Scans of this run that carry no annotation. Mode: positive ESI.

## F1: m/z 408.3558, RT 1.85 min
masses <- c(59.062, 149.015, 149.022, 195.120, 195.133, 209.034, 214.240, 214.255, 348.181, 358.192, 391.295, 408.361)
heights <- c(0.32, 0.09, 0.35, 0.29, 0.11, 0.06, 0.11, 0.41, 0.21, 0.22, 0.38, 1.00)

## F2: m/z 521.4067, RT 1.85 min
masses <- c(195.036, 217.015, 281.183, 308.194, 327.345, 343.203, 374.245, 392.253, 401.168, 401.198, 461.176, 461.203, 462.257, 479.195, 501.172, 504.373, 504.395, 521.411)
heights <- c(0.27, 0.71, 0.08, 0.48, 0.20, 0.09, 0.27, 1.00, 0.07, 0.14, 0.19, 0.13, 0.16, 0.13, 0.08, 0.35, 0.16, 0.27)

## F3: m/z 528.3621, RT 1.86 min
masses <- c(86.096, 104.112, 195.038, 196.043, 334.322, 422.267, 425.274, 469.285, 511.211, 528.359)
heights <- c(0.01, 0.13, 0.18, 0.06, 0.09, 0.07, 0.10, 0.35, 0.05, 1.00)

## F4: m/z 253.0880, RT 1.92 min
masses <- c(59.064, 88.938, 114.954, 116.968, 134.978, 152.989, 195.037)
heights <- c(0.40, 0.03, 0.02, 0.70, 0.06, 0.03, 1.00)

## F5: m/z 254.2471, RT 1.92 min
masses <- c(57.072, 59.062, 60.067, 60.080, 86.062, 100.080, 103.075, 116.968, 117.971, 134.986, 163.076, 195.037, 196.039, 237.171, 254.248)
heights <- c(0.02, 0.28, 0.12, 0.02, 0.05, 0.09, 0.02, 0.39, 0.23, 0.04, 0.08, 0.55, 0.61, 0.05, 1.00)

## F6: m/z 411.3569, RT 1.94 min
masses <- c(59.063, 149.023, 217.018, 411.360)
heights <- c(0.09, 0.05, 1.00, 0.13)

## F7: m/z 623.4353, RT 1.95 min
masses <- c(104.109, 184.070, 185.073, 319.198, 343.192, 371.047, 429.112, 429.219, 429.236, 492.349, 504.209, 507.250, 563.283)
heights <- c(0.13, 0.30, 0.09, 0.09, 1.00, 0.22, 0.08, 0.05, 0.05, 0.09, 0.09, 0.39, 0.28)

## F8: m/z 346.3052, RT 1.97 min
masses <- c(58.071, 80.972, 98.986, 196.039, 219.214, 268.297, 268.310, 286.224, 293.204, 311.254, 329.009, 329.096, 329.212, 329.237, 329.270, 329.290, 346.306)
heights <- c(0.04, 0.01, 0.05, 0.02, 0.01, 0.12, 0.02, 0.05, 0.03, 0.08, 0.04, 0.04, 0.04, 0.03, 0.06, 0.03, 1.00)

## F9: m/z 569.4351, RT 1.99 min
masses <- c(104.108, 184.074, 185.078, 493.348, 510.356, 511.360)
heights <- c(0.03, 0.12, 0.03, 0.07, 0.13, 1.00)

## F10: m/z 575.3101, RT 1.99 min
masses <- c(59.064, 462.177, 473.185, 515.210, 515.239, 517.299, 533.378, 573.458, 575.311)
heights <- c(0.11, 0.01, 0.01, 0.01, 0.01, 0.02, 0.02, 0.01, 1.00)

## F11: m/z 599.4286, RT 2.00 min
masses <- c(104.107, 184.073, 185.078, 195.033, 295.981, 319.192, 319.209, 407.704, 433.261, 435.252, 436.248, 482.362, 492.341, 510.373, 511.337, 529.330, 539.184, 539.251)
heights <- c(0.21, 0.53, 0.14, 0.07, 0.13, 1.00, 0.49, 0.10, 0.11, 0.11, 0.30, 0.23, 0.17, 0.18, 0.06, 0.88, 0.06, 0.36)

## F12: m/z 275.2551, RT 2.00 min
masses <- c(57.073, 59.066, 89.063, 98.978, 107.072, 113.951, 131.962, 154.978, 172.993, 215.036, 217.018, 256.964, 275.256)
heights <- c(0.26, 0.05, 0.21, 0.03, 0.23, 0.78, 0.28, 1.00, 0.07, 0.28, 0.74, 0.22, 0.86)

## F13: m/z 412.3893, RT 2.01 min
masses <- c(59.063, 149.023, 217.017, 218.022, 232.975, 236.033, 250.992, 281.165, 412.389)
heights <- c(0.74, 0.02, 0.12, 0.09, 0.09, 0.02, 0.04, 0.02, 1.00)

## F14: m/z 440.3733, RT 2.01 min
masses <- c(99.045, 266.279, 268.289, 275.160, 284.292, 286.301, 299.284, 319.200, 320.204, 338.207, 369.204, 379.201, 379.265, 380.212, 381.300, 397.265, 422.305, 440.372)
heights <- c(0.12, 0.02, 0.03, 0.01, 0.01, 0.02, 0.01, 0.01, 0.05, 0.02, 0.01, 0.02, 0.01, 0.04, 0.06, 0.06, 0.09, 1.00)

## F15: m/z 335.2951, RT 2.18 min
masses <- c(59.062, 67.056, 81.072, 81.079, 95.085, 95.100, 109.102, 116.969, 127.108, 135.113, 176.079, 195.033, 216.951, 256.963, 274.977, 275.085, 314.988, 335.292)
heights <- c(0.12, 0.03, 0.04, 0.01, 0.03, 0.01, 0.03, 0.17, 0.05, 0.08, 0.02, 0.19, 0.02, 0.34, 0.15, 0.04, 0.05, 1.00)

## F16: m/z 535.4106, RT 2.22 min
masses <- c(59.064, 59.071, 98.976, 158.992, 195.039, 279.232, 295.197, 313.198, 331.217, 355.223, 373.224, 397.328, 415.144, 415.243, 419.239, 475.286, 475.308, 535.406)
heights <- c(0.10, 0.08, 0.07, 0.04, 0.15, 0.93, 1.00, 0.38, 0.06, 0.47, 0.30, 0.36, 0.09, 0.17, 0.13, 0.16, 0.22, 0.18)

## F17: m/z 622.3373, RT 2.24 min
masses <- c(104.106, 184.075, 341.313, 365.957, 428.377, 441.219, 447.214, 459.215, 465.218, 477.224, 502.258, 503.246, 506.291, 562.219, 562.287, 562.313, 564.366, 622.338)
heights <- c(0.04, 0.06, 0.03, 0.05, 0.12, 0.03, 0.04, 0.04, 0.04, 0.02, 0.05, 0.07, 0.16, 0.11, 0.08, 0.06, 0.02, 1.00)

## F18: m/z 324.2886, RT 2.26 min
masses <- c(57.038, 81.074, 131.086, 191.179, 307.257, 307.276)
heights <- c(0.04, 0.04, 0.16, 1.00, 0.25, 0.41)

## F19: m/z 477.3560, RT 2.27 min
masses <- c(295.194, 296.194, 297.188, 297.203, 299.191, 313.214, 314.209, 315.158, 315.205, 315.223, 317.194, 343.195, 356.216, 357.224, 375.238, 417.234, 419.308, 477.354)
heights <- c(0.81, 0.43, 0.36, 0.58, 0.12, 0.16, 0.22, 0.13, 0.48, 0.28, 0.13, 1.00, 0.15, 0.79, 0.48, 0.46, 0.22, 0.24)

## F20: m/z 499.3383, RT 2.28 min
masses <- c(59.066, 335.191, 377.300, 379.212, 397.222, 499.338)
heights <- c(0.01, 0.08, 0.18, 0.18, 0.10, 1.00)

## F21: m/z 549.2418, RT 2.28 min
masses <- c(119.085, 120.090, 184.074, 195.037, 232.982, 250.992, 293.006, 311.016, 412.192, 429.146, 447.173, 453.198, 471.191, 489.225, 490.292, 507.243, 532.276, 549.239)
heights <- c(0.07, 0.03, 0.02, 0.03, 0.23, 0.13, 0.13, 0.03, 0.03, 0.04, 0.03, 0.03, 0.06, 1.00, 0.07, 0.17, 0.33, 0.03)

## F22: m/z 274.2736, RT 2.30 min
masses <- c(59.064, 169.090, 239.126, 256.189, 257.250, 257.268)
heights <- c(0.36, 0.81, 0.72, 0.50, 1.00, 0.50)

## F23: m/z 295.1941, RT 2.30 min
masses <- c(56.967, 71.953, 72.962, 116.969, 129.021, 152.996, 167.071, 177.025, 195.036, 197.096, 232.095, 237.084, 295.195)
heights <- c(0.01, 0.01, 0.01, 0.07, 0.01, 0.01, 0.01, 0.01, 0.17, 0.01, 0.01, 0.17, 1.00)

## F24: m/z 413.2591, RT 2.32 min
masses <- c(59.063, 217.020, 218.019, 219.017, 232.982, 250.997, 293.004, 295.194, 311.012, 312.184, 313.207, 313.226, 353.005, 353.021, 353.079, 353.232, 355.223, 413.257)
heights <- c(0.27, 0.11, 0.24, 0.07, 0.50, 0.62, 0.88, 1.00, 0.24, 0.11, 0.32, 0.08, 0.09, 0.24, 0.09, 0.17, 0.09, 0.17)

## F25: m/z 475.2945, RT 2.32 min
masses <- c(295.195, 313.205, 331.213, 355.215, 355.251, 373.225, 415.238, 415.271, 475.296)
heights <- c(1.00, 0.49, 0.04, 0.35, 0.02, 0.17, 0.07, 0.04, 0.04)

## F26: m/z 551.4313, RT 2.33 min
masses <- c(184.073, 185.076, 295.195, 313.205, 331.216, 355.038, 357.298, 411.028, 413.325, 487.281, 491.201, 491.227, 491.242, 506.361, 507.354, 521.243, 546.372, 551.434)
heights <- c(0.20, 0.07, 1.00, 0.41, 0.08, 0.05, 0.07, 0.08, 0.05, 0.14, 0.07, 0.08, 0.04, 0.14, 0.04, 0.07, 0.09, 0.67)

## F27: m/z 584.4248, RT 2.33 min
masses <- c(104.108, 184.074, 185.077, 186.074, 371.228, 508.364, 524.374, 524.698, 525.373, 526.374, 526.781, 554.336)
heights <- c(0.03, 0.09, 0.04, 0.02, 0.03, 0.05, 0.02, 0.02, 0.24, 1.00, 0.03, 0.02)

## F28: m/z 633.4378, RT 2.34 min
masses <- c(269.302, 377.192, 377.214, 395.208, 453.184, 573.415, 591.427)
heights <- c(0.09, 0.17, 0.02, 0.09, 0.03, 1.00, 0.28)

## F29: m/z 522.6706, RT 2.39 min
masses <- c(104.106, 124.999, 184.072, 341.298, 341.312, 341.334, 459.204, 459.220, 477.224, 500.806, 501.296, 504.349)
heights <- c(0.18, 0.07, 0.35, 0.18, 0.50, 0.12, 0.07, 0.21, 0.55, 1.00, 0.14, 0.07)

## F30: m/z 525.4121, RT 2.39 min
masses <- c(86.098, 104.108, 105.111, 125.000, 184.074, 185.077, 258.111, 342.309, 448.290, 507.363, 523.694)
heights <- c(0.04, 0.23, 0.06, 0.07, 1.00, 0.31, 0.03, 0.07, 0.03, 0.59, 0.05)

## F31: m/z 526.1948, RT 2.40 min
masses <- c(86.098, 87.100, 104.108, 105.111, 125.000, 166.062, 184.074, 185.078, 186.077, 258.108, 342.309, 507.363, 508.363, 524.694)
heights <- c(0.05, 0.03, 0.22, 0.06, 0.11, 0.02, 1.00, 0.30, 0.06, 0.06, 0.03, 0.36, 0.12, 0.02)

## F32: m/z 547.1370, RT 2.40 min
masses <- c(104.108, 146.981, 341.306, 342.308, 443.251, 487.282, 488.284)
heights <- c(0.14, 0.05, 0.09, 0.04, 0.02, 1.00, 0.36)

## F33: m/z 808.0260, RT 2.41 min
masses <- c(104.108, 487.277, 546.352, 808.034)
heights <- c(0.02, 0.26, 1.00, 0.22)

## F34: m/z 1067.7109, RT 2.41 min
masses <- c(184.080, 506.353, 524.367, 524.396, 525.390, 538.377, 546.359, 547.350, 627.470, 805.539, 805.990, 806.028, 884.335, 983.593, 1047.705, 1047.739, 1047.797, 1067.714)
heights <- c(0.01, 0.03, 0.07, 0.01, 0.01, 0.01, 0.01, 0.02, 0.01, 0.02, 0.01, 0.02, 0.01, 0.02, 0.10, 0.02, 0.01, 1.00)

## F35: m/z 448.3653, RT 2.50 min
masses <- c(59.063, 116.968, 195.037, 196.038, 199.166, 253.089, 254.093, 372.055, 386.068, 390.075, 404.074, 406.237, 413.294, 413.343, 430.335, 431.258, 431.281, 448.368)
heights <- c(0.55, 0.05, 0.18, 0.14, 0.02, 0.07, 0.14, 0.04, 0.02, 0.04, 0.04, 0.03, 0.02, 0.03, 0.03, 0.02, 0.02, 1.00)

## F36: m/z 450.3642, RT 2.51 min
masses <- c(59.063, 116.969, 140.998, 195.036, 203.033, 214.084, 231.069, 259.084, 274.111, 344.072, 383.065, 387.263, 390.268, 390.310, 406.078, 415.239, 433.185, 450.362)
heights <- c(0.39, 0.13, 0.03, 1.00, 0.03, 0.04, 0.03, 0.03, 0.09, 0.03, 0.03, 0.04, 0.04, 0.04, 0.11, 0.05, 0.03, 0.78)

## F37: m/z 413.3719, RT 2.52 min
masses <- c(59.062, 84.083, 146.873, 148.891, 217.020, 219.024, 232.984, 250.991, 293.003, 303.093, 311.017, 329.026, 336.188, 353.022, 353.055, 377.319)
heights <- c(0.59, 0.11, 0.03, 0.07, 0.05, 0.06, 0.74, 0.28, 0.91, 0.06, 0.34, 0.02, 0.04, 0.15, 0.24, 1.00)

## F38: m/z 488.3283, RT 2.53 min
masses <- c(97.100, 161.020, 179.029, 195.030, 310.304, 341.304, 359.217, 427.281, 445.291, 488.326)
heights <- c(0.03, 0.07, 0.12, 0.11, 0.22, 0.31, 0.03, 0.84, 1.00, 0.72)

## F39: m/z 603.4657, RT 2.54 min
masses <- c(195.039, 238.999, 321.212, 321.236, 339.214, 409.408, 409.429, 483.192, 483.213, 505.314, 521.188, 541.214, 542.224, 543.230, 560.230, 603.465)
heights <- c(0.06, 0.05, 1.00, 0.03, 0.29, 0.09, 0.09, 0.10, 0.03, 0.03, 0.09, 0.05, 0.46, 0.08, 0.05, 0.48)

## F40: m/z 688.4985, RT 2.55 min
masses <- c(171.103, 227.127, 239.240, 245.135, 313.274, 397.223, 415.231, 483.367, 653.145, 653.461, 653.500, 671.473, 671.506, 688.495)
heights <- c(0.09, 0.22, 0.02, 0.02, 0.02, 0.53, 0.40, 0.62, 0.03, 0.76, 0.03, 0.16, 0.02, 1.00)

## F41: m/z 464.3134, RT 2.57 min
masses <- c(158.017, 195.039, 207.028, 268.146, 292.300, 310.311, 315.085, 315.096, 342.008, 343.013, 361.030, 404.213, 404.237, 422.211, 431.092, 446.293, 447.058, 464.314)
heights <- c(0.03, 0.03, 0.03, 0.03, 0.12, 0.11, 0.05, 0.06, 0.03, 0.12, 0.04, 0.24, 0.05, 0.06, 0.07, 0.11, 0.17, 1.00)

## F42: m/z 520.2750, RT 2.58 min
masses <- c(116.969, 136.931, 161.973, 171.106, 192.957, 195.037, 210.967, 323.228, 377.097, 403.187, 421.200, 457.760, 459.220, 464.251, 477.233, 503.242, 518.589, 520.277)
heights <- c(0.02, 0.03, 0.01, 0.01, 0.03, 0.09, 0.02, 0.01, 0.01, 0.01, 0.02, 0.01, 0.34, 0.01, 0.24, 0.01, 0.01, 1.00)

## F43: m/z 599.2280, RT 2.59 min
masses <- c(119.086, 226.986, 439.106, 479.142, 479.199, 497.222, 538.941, 557.186, 599.232)
heights <- c(0.04, 0.13, 0.06, 0.07, 0.03, 0.02, 0.02, 1.00, 0.23)

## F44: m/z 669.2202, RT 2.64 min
masses <- c(195.038, 195.058, 355.871, 433.016, 440.975, 441.978, 441.995, 607.237, 609.140, 609.216, 617.991, 635.018, 635.994, 669.215)
heights <- c(0.08, 0.03, 0.04, 0.03, 0.19, 0.09, 0.09, 0.05, 0.07, 0.17, 0.07, 0.05, 0.14, 1.00)

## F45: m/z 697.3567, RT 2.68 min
masses <- c(59.062, 60.066, 337.026, 378.824, 393.087, 525.186, 532.966, 581.247, 637.178, 637.305, 638.302, 697.363)
heights <- c(0.08, 0.01, 0.01, 0.03, 0.03, 0.01, 0.01, 0.17, 0.01, 0.43, 0.01, 1.00)

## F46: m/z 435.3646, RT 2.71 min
masses <- c(59.063, 104.993, 133.107, 191.114, 195.033, 274.898, 279.160, 314.989, 333.004, 353.265, 374.923, 375.012, 375.032, 375.222, 375.245, 392.925, 392.952, 435.370)
heights <- c(0.05, 0.03, 0.06, 0.02, 0.27, 0.03, 0.11, 1.00, 0.12, 0.82, 0.06, 0.42, 0.16, 0.16, 0.13, 0.03, 0.13, 0.10)

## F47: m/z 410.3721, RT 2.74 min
masses <- c(57.070, 59.062, 71.086, 113.129, 113.138, 115.075, 149.023, 167.032, 261.146, 261.173, 279.159, 298.198, 309.207, 309.217, 327.219, 393.226, 393.386, 410.372)
heights <- c(0.03, 0.22, 0.12, 0.04, 0.06, 0.09, 1.00, 0.07, 0.16, 0.04, 0.08, 0.02, 0.14, 0.06, 0.09, 0.37, 0.07, 0.35)

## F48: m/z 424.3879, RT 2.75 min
masses <- c(59.063, 89.060, 116.966, 133.088, 149.025, 177.109, 195.129, 230.248, 239.147, 242.049, 279.158, 364.284, 407.238, 407.332, 407.347)
heights <- c(0.24, 0.40, 0.04, 0.51, 0.38, 0.07, 0.10, 0.21, 1.00, 0.11, 0.23, 0.13, 0.14, 0.46, 0.14)

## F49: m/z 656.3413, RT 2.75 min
masses <- c(515.386, 526.183, 527.199, 582.243, 583.249, 638.320, 639.307, 639.351, 656.337)
heights <- c(0.02, 0.07, 0.06, 0.12, 0.33, 0.03, 1.00, 0.06, 0.19)

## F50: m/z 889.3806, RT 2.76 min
masses <- c(59.065, 184.067, 195.036, 253.085, 497.030, 695.378, 826.689, 827.469, 889.392)
heights <- c(0.16, 0.12, 0.51, 1.00, 0.05, 0.24, 0.19, 0.22, 0.54)

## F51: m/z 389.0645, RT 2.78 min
masses <- c(116.968, 134.979, 152.988, 195.036, 371.056, 389.065)
heights <- c(0.30, 0.04, 0.02, 1.00, 0.19, 0.07)

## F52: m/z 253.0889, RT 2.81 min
masses <- c(59.063, 88.938, 114.953, 116.968, 134.979, 152.992, 195.036, 253.090)
heights <- c(0.41, 0.05, 0.04, 0.79, 0.06, 0.03, 1.00, 0.12)

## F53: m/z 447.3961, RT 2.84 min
masses <- c(59.063, 116.968, 123.116, 152.991, 195.035, 253.089, 271.097, 308.260, 315.085, 371.054, 374.306, 385.058, 387.024, 389.066, 447.392)
heights <- c(0.10, 0.11, 0.05, 0.02, 0.82, 0.41, 0.02, 0.05, 0.04, 0.14, 0.27, 0.03, 0.03, 0.12, 1.00)

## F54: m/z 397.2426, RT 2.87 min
masses <- c(101.062, 149.023, 216.950, 217.027, 234.958, 256.964, 274.974, 276.935, 294.951, 295.033, 336.930, 337.000, 380.204, 380.224, 380.360, 397.242)
heights <- c(0.01, 0.15, 0.11, 0.03, 0.10, 0.31, 0.06, 0.02, 0.05, 0.03, 0.07, 0.07, 0.03, 0.12, 0.05, 1.00)

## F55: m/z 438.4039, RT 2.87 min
masses <- c(59.064, 89.060, 116.969, 125.094, 133.085, 149.021, 177.114, 219.156, 239.150, 256.964, 257.971, 275.171, 420.322, 421.262, 421.354)
heights <- c(0.26, 0.09, 0.03, 0.06, 0.39, 0.07, 0.07, 0.02, 1.00, 0.13, 0.02, 0.04, 0.03, 0.11, 0.56)

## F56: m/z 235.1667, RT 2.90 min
masses <- c(57.072, 79.059, 143.088, 157.007, 179.105, 193.021, 216.944, 217.017, 217.192, 218.110, 235.168)
heights <- c(0.07, 0.04, 0.01, 0.08, 0.22, 0.04, 0.05, 0.17, 0.01, 0.09, 1.00)

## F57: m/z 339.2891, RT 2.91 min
masses <- c(95.088, 98.977, 114.965, 158.996, 159.027, 172.945, 174.944, 177.006, 219.018, 219.030, 219.061, 237.031, 256.966, 278.925, 279.052, 279.085, 297.036, 339.290)
heights <- c(0.12, 0.20, 0.11, 0.79, 0.12, 0.07, 0.17, 0.11, 0.32, 0.12, 0.17, 0.08, 0.41, 0.06, 0.06, 0.06, 0.06, 1.00)

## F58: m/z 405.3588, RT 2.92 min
masses <- c(59.063, 81.070, 116.974, 123.120, 182.980, 194.922, 195.036, 212.935, 225.123, 238.912, 282.964, 300.941, 335.300, 345.174, 368.801, 388.179, 388.293, 388.327)
heights <- c(0.25, 0.10, 0.08, 0.20, 0.05, 0.10, 0.29, 0.18, 0.16, 0.17, 0.20, 0.19, 0.13, 0.27, 0.21, 0.14, 0.36, 1.00)

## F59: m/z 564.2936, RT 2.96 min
masses <- c(136.930, 161.959, 173.078, 179.979, 443.224, 461.233, 479.240, 504.043, 504.271, 522.269, 564.300)
heights <- c(0.05, 0.04, 0.04, 0.04, 0.64, 0.50, 0.03, 0.03, 1.00, 0.05, 0.63)

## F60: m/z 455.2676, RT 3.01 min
masses <- c(149.010, 163.027, 192.067, 193.000, 207.080, 232.982, 237.089, 264.088, 274.939, 293.011, 321.211, 335.228, 339.225, 352.061, 392.904, 395.238, 395.251, 455.267)
heights <- c(0.12, 0.04, 0.04, 0.07, 0.11, 0.06, 0.04, 0.13, 0.04, 0.05, 1.00, 0.04, 0.32, 0.07, 0.07, 0.03, 0.20, 0.75)

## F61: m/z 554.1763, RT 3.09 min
masses <- c(73.049, 207.031, 223.063, 225.043, 266.998, 268.978, 281.050, 285.008, 297.080, 299.063, 341.020, 355.070, 371.101, 429.092, 445.115, 519.133, 537.149, 554.173)
heights <- c(0.03, 0.09, 0.29, 0.05, 0.16, 0.03, 0.24, 0.05, 0.06, 0.05, 0.03, 0.78, 1.00, 0.03, 0.03, 0.04, 0.09, 0.19)

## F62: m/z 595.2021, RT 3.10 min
masses <- c(59.062, 164.919, 184.070, 340.870, 346.899, 401.184, 401.218, 410.856, 410.954, 426.915, 428.916, 470.953, 488.971, 490.909, 534.967, 535.027, 551.004, 595.203)
heights <- c(0.38, 0.01, 0.02, 0.01, 0.02, 0.01, 0.01, 0.01, 0.02, 0.03, 0.02, 0.02, 0.01, 0.02, 0.10, 0.01, 0.01, 1.00)

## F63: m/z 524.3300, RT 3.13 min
masses <- c(59.064, 104.106, 184.070, 184.077, 524.330)
heights <- c(0.80, 0.05, 0.06, 0.05, 1.00)

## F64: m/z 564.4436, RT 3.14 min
masses <- c(184.075, 195.047, 309.202, 309.278, 370.391, 374.251, 375.243, 456.262, 504.198, 504.261, 522.241, 547.430, 564.436)
heights <- c(0.12, 0.02, 0.04, 0.87, 0.12, 0.03, 0.03, 0.03, 0.07, 0.04, 0.11, 0.46, 1.00)

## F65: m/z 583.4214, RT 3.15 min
masses <- c(59.062, 116.969, 195.036, 310.990, 328.997, 329.011, 371.054, 389.062, 523.001, 523.205, 565.084, 583.419)
heights <- c(0.04, 0.05, 1.00, 0.04, 0.03, 0.07, 0.82, 0.39, 0.05, 0.06, 0.19, 0.30)

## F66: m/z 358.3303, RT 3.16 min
masses <- c(60.048, 102.095, 165.071, 167.088, 196.916, 228.098, 229.042, 243.122, 256.969, 265.058, 274.978, 281.248, 282.278, 300.292, 323.188, 341.093, 341.304, 358.331)
heights <- c(0.03, 0.03, 0.03, 0.03, 0.05, 0.04, 0.08, 0.02, 0.11, 0.05, 0.04, 0.05, 0.14, 0.15, 0.03, 1.00, 0.06, 0.46)

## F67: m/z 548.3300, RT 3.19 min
masses <- c(59.065, 89.060, 146.030, 146.871, 195.035, 329.231, 368.273, 383.244, 428.019, 444.283, 487.218, 488.029, 488.234, 531.309, 548.322)
heights <- c(0.48, 0.03, 0.04, 0.06, 0.24, 0.12, 0.06, 0.03, 0.38, 0.24, 0.04, 0.14, 1.00, 0.11, 0.64)

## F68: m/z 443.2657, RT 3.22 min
masses <- c(309.210, 323.226, 327.220, 341.237, 359.236, 383.247, 401.253, 401.268, 443.267)
heights <- c(0.28, 1.00, 0.12, 0.44, 0.04, 0.28, 0.03, 0.04, 0.34)

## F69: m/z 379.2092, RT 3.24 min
masses <- c(55.056, 57.076, 58.067, 71.087, 81.070, 109.108, 123.116, 124.122, 149.022, 154.980, 214.951, 298.018, 338.187, 338.214, 356.207)
heights <- c(0.04, 0.13, 0.17, 0.07, 0.38, 0.06, 1.00, 0.31, 0.51, 0.28, 0.16, 0.29, 0.31, 0.72, 0.32)

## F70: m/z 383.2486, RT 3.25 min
masses <- c(323.225, 341.236, 359.252, 383.254)
heights <- c(1.00, 0.39, 0.03, 0.22)

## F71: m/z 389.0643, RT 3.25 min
masses <- c(116.969, 134.980, 195.037, 329.005, 329.243, 371.055, 389.068)
heights <- c(0.29, 0.05, 1.00, 0.03, 0.05, 0.19, 0.09)

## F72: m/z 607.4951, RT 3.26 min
masses <- c(323.226, 341.238, 487.209, 547.235, 549.309, 607.502)
heights <- c(1.00, 0.48, 0.03, 0.10, 0.22, 0.80)

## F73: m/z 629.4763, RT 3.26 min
masses <- c(195.038, 345.219, 569.233, 629.483)
heights <- c(0.01, 0.03, 0.20, 1.00)

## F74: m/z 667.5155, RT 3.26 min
masses <- c(309.209, 323.224, 327.223, 341.235, 341.262, 345.226, 383.233, 383.250, 401.254, 401.278, 607.491, 607.511, 625.507, 667.518)
heights <- c(0.20, 0.39, 0.10, 0.17, 0.01, 0.02, 0.02, 0.06, 0.02, 0.01, 0.21, 0.05, 0.07, 1.00)

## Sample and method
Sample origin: Mus musculus
Material: Kidney
Method: positive ion mode
Health: diabetic
Genotype: db/db diabetic
Project: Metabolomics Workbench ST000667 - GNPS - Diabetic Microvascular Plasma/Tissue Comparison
